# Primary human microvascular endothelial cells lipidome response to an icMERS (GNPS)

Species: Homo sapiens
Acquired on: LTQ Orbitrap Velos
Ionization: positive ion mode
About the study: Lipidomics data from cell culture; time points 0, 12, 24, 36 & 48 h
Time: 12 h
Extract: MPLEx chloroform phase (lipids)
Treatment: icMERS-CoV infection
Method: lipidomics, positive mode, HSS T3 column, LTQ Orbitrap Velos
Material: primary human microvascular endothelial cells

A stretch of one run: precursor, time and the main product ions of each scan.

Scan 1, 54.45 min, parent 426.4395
179.0013,55  194.9954,95  199.9797,21  210.9910,42  247.0631,100  259.2033,46  261.0773,27  263.0587,90  265.0735,80  279.0909,50  300.3287,42  370.3889,25  396.4189,74  408.4199,41

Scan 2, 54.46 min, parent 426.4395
179.0699,48  247.0763,57  259.2242,55  261.0806,69  277.1869,16  301.2513,16  329.2205,65  345.1465,19  356.3089,19  370.4049,32  384.3885,16  396.4720,54  408.4153,100  409.4471,54

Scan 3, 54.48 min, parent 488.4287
159.1493,3  236.2502,2  362.3932,14  432.7702,5  470.5047,20  471.4458,100

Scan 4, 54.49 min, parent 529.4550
135.1453,2  149.0465,3  189.0370,5  191.1039,2  217.1380,20  233.1088,3  263.2773,3  381.4280,2  473.3454,9  483.5605,4  493.5363,3  494.5741,3  511.5068,100  512.4241,5

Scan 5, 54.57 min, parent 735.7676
184.0728,80  185.0764,12  368.3876,100

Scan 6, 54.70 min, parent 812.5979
184.0860,100  185.0855,22  186.1744,6  207.9850,6  605.6370,5  627.6279,33  714.6945,3  725.5955,6  753.7102,6

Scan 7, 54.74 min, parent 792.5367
184.0779,24  605.6726,4  606.6574,7  607.6505,29  651.6180,100

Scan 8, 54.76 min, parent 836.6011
184.0513,48  185.0636,12  186.1546,5  651.6292,100  749.6016,2

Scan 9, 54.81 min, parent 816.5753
184.0534,21  550.3510,3  629.5861,3  630.9280,8  631.5995,100  675.5591,49

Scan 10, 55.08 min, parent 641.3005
249.3149,5  267.3105,49  309.2673,61  310.3480,7  340.0310,26  379.3211,4  475.3757,4  510.5324,4  515.4255,6  584.4955,7  585.4489,63  622.6030,30  623.7681,100  624.3851,72

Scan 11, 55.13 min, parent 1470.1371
734.6504,60  735.6582,100  736.6247,54  748.6554,8  749.6437,15  750.6351,8  917.7069,3  918.7341,6  919.7128,4  1411.1254,5

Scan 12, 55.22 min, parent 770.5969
184.0578,100  185.0691,25  186.0664,11  386.2695,2  629.7015,8  647.6229,4  727.5574,38
